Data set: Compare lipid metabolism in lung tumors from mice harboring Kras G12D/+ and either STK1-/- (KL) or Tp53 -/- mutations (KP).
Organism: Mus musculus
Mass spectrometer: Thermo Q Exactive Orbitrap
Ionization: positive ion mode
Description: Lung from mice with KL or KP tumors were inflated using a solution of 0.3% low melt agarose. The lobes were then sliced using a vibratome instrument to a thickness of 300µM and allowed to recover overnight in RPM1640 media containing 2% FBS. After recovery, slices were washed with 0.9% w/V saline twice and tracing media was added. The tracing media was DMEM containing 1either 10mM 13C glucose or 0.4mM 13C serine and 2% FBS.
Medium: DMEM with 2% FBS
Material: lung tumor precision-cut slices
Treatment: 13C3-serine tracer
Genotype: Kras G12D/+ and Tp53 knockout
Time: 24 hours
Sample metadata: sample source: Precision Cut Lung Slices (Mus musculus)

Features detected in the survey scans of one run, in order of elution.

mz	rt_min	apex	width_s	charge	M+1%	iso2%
607.512	12.48	9.6e5	7	-	-	-
764.522	12.48	8.7e5	10	-	-	-
1489.140	12.49	4.5e6	11	-	-	-
886.632	12.49	4.3e6	5	1	60	25
756.590	12.49	3.0e6	6	-	-	-
1532.150	12.49	2.4e6	5	1	57	-
767.606	12.49	1.3e6	7	-	-	-
1442.096	12.49	9.5e5	14	-	-	-
549.478	12.49	8.9e5	3	-	-	-
903.036	12.49	8.7e5	5	-	-	-
603.535	12.50	4.2e6	9	-	-	-
1394.096	12.50	1.9e6	6	1	72	-
1527.220	12.50	1.7e6	6	-	-	-
704.579	12.50	1.6e6	3	-	-	-
1489.101	12.50	1.6e6	3	-	-	-
844.586	12.50	1.5e6	3	-	-	-
765.620	12.50	9.4e5	4	-	-	-
1526.151	12.50	8.6e5	5	-	-	-
1542.147	12.50	8.4e5	7	-	-	-
841.651	12.50	7.8e5	3	-	-	-
582.509	12.51	6.2e6	6	1	42	-
547.472	12.51	4.0e6	7	-	-	-
714.544	12.51	2.8e6	6	1	43	-
764.616	12.51	1.0e6	5	-	-	-
512.197	12.51	9.3e5	13	-	-	-
1585.198	12.51	7.7e5	6	-	-	-
740.558	12.51	7.9e6	12	1	47	-
1531.187	12.51	7.3e6	12	1	53	-
1492.169	12.51	2.6e6	6	-	-	-
778.576	12.51	2.4e6	10	-	-	-
731.692	12.51	2.1e6	13	1	72	-
1490.145	12.51	1.9e6	8	-	-	-
1563.118	12.51	1.3e6	4	1	71	-
535.509	12.51	1.0e6	7	-	-	-
1605.164	12.51	8.1e5	3	-	-	-
894.836	12.51	7.6e5	14	-	-	-
1454.147	12.52	5.3e6	9	1	74	-
1396.107	12.52	1.1e6	6	1	65	-
639.498	12.52	9.7e5	6	-	-	-
782.606	12.53	4.5e6	6	1	46	-
729.562	12.53	2.7e6	6	-	-	-
548.475	12.53	1.6e6	6	-	-	-
745.669	12.53	1.4e6	10	-	-	-
894.622	12.53	1.1e6	3	-	-	-
818.590	12.53	1.0e6	5	-	-	-
1529.130	12.53	7.9e5	3	-	-	-
772.703	12.53	7.9e5	9	-	-	-
656.525	12.54	6.9e6	6	1	43	11
678.545	12.54	4.1e6	5	1	57	-
1480.163	12.54	3.6e6	15	-	-	-
870.622	12.54	3.3e6	16	-	-	-
537.535	12.54	2.6e6	7	1	33	-
1554.189	12.54	2.5e6	6	-	-	-
1497.200	12.54	2.1e6	5	1	72	85
771.636	12.54	1.9e6	8	-	-	-
847.691	12.54	1.8e6	7	-	-	-
975.821	12.54	1.1e6	11	-	-	-
806.606	12.54	9.8e5	11	-	-	-
1565.224	12.54	9.8e5	5	1	92	-
747.681	12.54	8.5e5	3	-	-	-
1493.173	12.55	2.1e6	6	1	136	90
759.609	12.55	9.7e5	4	-	-	-
814.773	12.55	8.0e5	10	-	-	-
1568.164	12.55	7.1e5	4	-	-	-
743.577	12.56	3.2e6	7	-	-	-
764.559	12.56	2.7e6	9	1	51	-
742.539	12.56	1.4e6	19	-	-	-
552.635	12.56	1.0e6	12	-	-	-
777.719	12.56	8.1e5	7	-	-	-
858.599	12.56	7.5e5	4	-	-	-
826.677	12.57	5.3e6	5	1	59	15
768.689	12.57	2.4e6	11	-	-	-
970.719	12.57	1.9e6	7	1	55	-
1513.141	12.57	1.8e6	7	-	-	-
1580.203	12.57	9.8e5	6	-	-	-
653.551	12.57	9.1e5	5	-	-	-
730.540	12.58	6.9e6	5	1	41	-
1464.173	12.58	5.2e6	7	1	69	-
820.621	12.58	4.9e6	16	-	-	-
684.203	12.58	3.1e6	5	1	54	34
872.761	12.58	2.7e6	13	-	-	-
778.626	12.58	2.6e6	6	-	-	-
1446.086	12.58	2.3e6	6	1	84	-
871.625	12.58	1.7e6	18	-	-	-
1476.138	12.58	1.7e6	4	1	64	-
758.606	12.58	1.6e6	8	-	-	-
813.547	12.58	1.6e6	20	-	-	-
779.578	12.58	1.3e6	7	-	-	-
771.699	12.58	1.3e6	8	-	-	-
1488.177	12.58	1.3e6	5	1	92	-
715.622	12.58	9.5e5	7	-	-	-
664.623	12.58	8.7e5	3	-	-	-
1378.064	12.58	7.8e5	3	-	-	-
1512.179	12.58	7.0e5	4	1	122	-
1462.161	12.58	3.1e6	6	1	91	-
813.770	12.58	1.2e6	13	-	-	-
974.817	12.58	1.1e6	17	-	-	-
767.686	12.59	4.7e6	11	-	-	-
1470.089	12.59	4.2e6	5	1	105	63
863.685	12.59	4.0e6	5	1	48	31
953.827	12.59	3.2e6	21	-	-	-
764.676	12.59	2.8e6	10	1	51	27
1420.112	12.59	2.6e6	6	1	83	110
1446.130	12.59	2.5e6	4	1	64	-
1512.139	12.59	2.3e6	7	-	-	-
1496.102	12.59	1.9e6	9	1	74	-
1426.064	12.59	1.3e6	7	1	75	71
851.710	12.59	1.1e6	10	-	-	-
773.706	12.59	1.1e6	9	1	74	96
695.602	12.59	1.1e6	5	-	-	-
770.696	12.59	9.5e5	12	-	-	-
1582.210	12.59	7.9e5	3	-	-	-
797.653	12.60	8.1e6	7	1	59	15
561.524	12.60	4.3e6	5	1	44	-
951.820	12.60	3.1e6	18	-	-	-
906.791	12.60	2.9e6	13	1	61	-
755.566	12.60	2.9e6	3	-	-	-
1436.104	12.60	1.7e6	5	1	98	-
788.543	12.60	1.1e6	12	-	-	-
893.833	12.60	9.7e5	9	-	-	-
828.642	12.60	8.7e5	8	-	-	-
1468.197	12.60	7.7e5	3	-	-	-
676.587	12.60	7.5e5	5	-	-	-
1454.096	12.61	5.4e6	4	1	108	66
615.498	12.61	3.3e6	7	1	46	-
575.541	12.61	3.2e6	5	1	45	-
812.544	12.61	2.4e6	21	-	-	-
1490.188	12.61	1.8e6	6	1	97	109
748.640	12.61	1.4e6	4	-	-	-
1476.079	12.61	1.1e6	4	-	-	-
826.623	12.61	9.2e5	5	-	-	-
1485.108	12.61	9.1e5	5	-	-	-
540.503	12.62	4.4e6	5	1	38	-
694.598	12.62	2.0e6	6	-	-	-
597.488	12.62	1.8e6	6	1	47	-
769.693	12.62	1.4e6	8	-	-	-
1541.212	12.62	7.8e5	9	-	-	-
816.589	12.62	6.9e5	4	-	-	-
1448.140	12.63	2.6e6	5	1	68	-
808.739	12.63	2.3e6	14	-	-	-
954.830	12.63	2.2e6	17	1	59	-
1407.094	12.63	1.8e6	6	-	-	-
1467.191	12.63	1.6e6	7	-	-	-
554.551	12.63	1.0e6	5	-	-	-
1470.130	12.63	1.0e6	11	1	81	-
926.729	12.63	9.5e5	9	-	-	-
840.574	12.63	9.4e5	16	-	-	-
924.782	12.63	8.2e5	19	-	-	-
950.817	12.64	4.6e6	15	-	-	-
660.541	12.64	3.7e6	5	1	45	-
894.755	12.64	1.2e6	6	-	-	-
990.746	12.64	1.1e6	5	1	52	-
711.496	12.64	1.1e6	3	-	-	-
808.622	12.64	9.4e5	7	-	-	-
1175.815	12.65	1.0e6	5	1	79	-
1540.207	12.65	8.6e5	8	-	-	-
573.488	12.65	7.2e6	6	1	34	-
756.635	12.65	5.5e6	6	1	51	25
1473.105	12.65	2.4e6	7	1	55	-
848.616	12.65	1.7e6	6	-	-	-
925.725	12.65	1.4e6	19	-	-	-
738.624	12.65	1.3e6	4	-	-	-
1457.111	12.65	1.3e6	13	-	-	-
941.700	12.65	9.1e5	4	-	-	-
1624.225	12.65	8.1e5	7	-	-	-
781.619	12.65	7.3e5	4	-	-	-
551.503	12.65	7.3e5	8	-	-	-
1342.928	12.66	4.0e6	4	1	77	39
806.569	12.66	3.0e6	12	1	47	-
1478.096	12.66	3.0e6	5	1	72	-
689.514	12.66	2.5e6	5	1	57	-
849.620	12.66	2.1e6	2	-	-	-
835.668	12.66	2.1e6	5	1	51	-
591.498	12.66	2.1e6	6	1	41	-
1325.867	12.66	1.6e6	4	1	39	-
685.436	12.66	1.5e6	4	-	-	-
1499.165	12.66	1.4e6	10	1	50	-
563.540	12.66	1.2e6	5	-	-	-
809.742	12.66	1.2e6	13	-	-	-
722.502	12.66	1.1e6	3	-	-	-
629.550	12.66	1.0e6	6	-	-	-
671.503	12.66	8.5e5	4	-	-	-
1450.153	12.66	8.2e5	5	-	-	-
912.647	12.66	7.7e5	7	-	-	-
895.758	12.66	7.4e5	16	-	-	-
841.702	12.66	7.3e5	25	-	-	-
779.568	12.67	3.9e6	3	-	-	-
1546.120	12.67	1.6e6	6	1	84	81
846.637	12.67	1.3e6	8	-	-	-
1544.109	12.67	1.1e6	6	1	86	-
1542.963	12.67	9.9e5	6	-	-	-
852.713	12.67	7.6e5	8	-	-	-
577.519	12.67	7.5e5	8	-	-	-
798.540	12.68	2.9e6	6	1	48	-
1552.112	12.68	1.9e6	4	1	96	74
1108.772	12.68	1.4e6	5	1	66	-
607.391	12.68	1.2e6	6	-	-	-
1542.218	12.68	1.1e6	4	-	-	-
1563.156	12.68	7.9e5	9	-	-	-
1340.885	12.68	7.6e5	4	-	-	-
